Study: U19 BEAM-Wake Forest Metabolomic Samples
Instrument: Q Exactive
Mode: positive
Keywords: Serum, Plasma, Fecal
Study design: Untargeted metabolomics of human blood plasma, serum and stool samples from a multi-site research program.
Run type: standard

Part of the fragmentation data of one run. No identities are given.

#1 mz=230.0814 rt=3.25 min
above 30% of base peak: 230.0813
5-30%: 97.0650	228.0657
below 5%: 67.0377	81.0700	86.0600	88.0425	95.0854	98.1360	123.1173	152.1627	154.1965	171.8867	193.0756	195.1021	205.9450	208.8803

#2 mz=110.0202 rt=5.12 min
above 30% of base peak: 87.0041
5-30%: 77.9990	88.0043	96.0094	97.0096
below 5%: 72.9374	74.9979	86.0065	90.9478

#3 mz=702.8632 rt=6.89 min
above 30% of base peak: 90.9766	158.9641	226.9515
5-30%: 91.8884	117.8395	119.0079	125.0885	140.8404	196.1907	197.0876	227.9543	259.8382	261.2265	272.1278	306.0362	362.9262	368.7487	417.2397	468.8526	498.8906	598.5695

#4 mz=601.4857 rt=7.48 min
above 30% of base peak: 214.9863	229.0016
5-30%: 197.0122	198.9915	210.9913	213.0069	215.9854	230.0016	230.9809	232.9959	247.0121	248.9918	267.0906	281.1056	283.0857	299.0800	601.4858
below 5%: 64.0661	66.0809	74.0106	91.8871	185.8246	199.9904	209.9862	235.9862

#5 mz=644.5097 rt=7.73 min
above 30% of base peak: 199.0079
5-30%: 91.0576	153.0038	171.0139	173.0104	183.0126	200.0078	201.0236	230.9972	267.1064	277.2739	283.1013	284.1023	351.2008
below 5%: 198.8934	200.7707	217.0178	231.9988	413.0849	461.2663	521.9671

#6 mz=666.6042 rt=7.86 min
above 30% of base peak: 153.0035	171.0140
5-30%: 71.0858	91.8889	155.0193	157.0145	172.0137	173.0101	181.0513	391.3065	393.3015
below 5%: 52.9230	57.0704	58.9189	63.0720	69.0702	72.0942	166.9196	217.9223	218.1307	263.7237	441.9859	445.2025	463.1832	555.1609	562.9691

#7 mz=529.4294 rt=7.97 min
above 30% of base peak: 209.0484
5-30%: 73.0472	91.0575	173.0109	210.0489	293.1422	461.3307
below 5%: 65.9400	91.8889	94.9265	121.1082	125.8717	211.0455	294.1422	323.0000	324.7393

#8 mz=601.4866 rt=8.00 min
above 30% of base peak: 214.9861	229.0015
5-30%: 197.0122	198.9915	213.0069	230.0014	230.9806	230.9975	232.9962	247.0121	248.9910	267.0899	281.1054	283.0851	601.4874
below 5%: 199.0076	210.9911	214.0067	215.9850	297.1002	299.0794

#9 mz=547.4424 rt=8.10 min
above 30% of base peak: 209.0483
5-30%: 54.9561	59.0699	70.9630	83.0693	89.0651	210.0508	211.0449	218.9222	268.2775	274.2974	293.1424	294.1432	301.7352	354.9055	547.4431

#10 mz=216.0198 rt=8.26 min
above 30% of base peak: 80.9480	193.0038
5-30%: 70.0654	90.9767	192.0199	194.0070	194.0178	195.0021	216.0195
below 5%: 91.8883	106.9046	121.9662	130.9667	148.9772	150.9755	162.9927	164.9911	165.0084	167.0062	174.9420	175.0979	176.9420

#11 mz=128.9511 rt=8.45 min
above 30% of base peak: 77.9989	87.0041	113.9639
5-30%: 86.0065	111.9685
below 5%: 77.0013	96.0093

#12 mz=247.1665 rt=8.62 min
above 30% of base peak: 124.0872	224.9274
5-30%: 206.9171	225.9159
below 5%: 55.9349	84.9597	125.0905	148.0871	176.9722	177.9678	183.9239	192.9109	196.9331	208.8833	225.9255	237.9091

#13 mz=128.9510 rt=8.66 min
above 30% of base peak: 87.0041	113.9639
5-30%: 77.9990	86.0065	96.0094
below 5%: 84.0809	97.0077	107.9505	111.9685
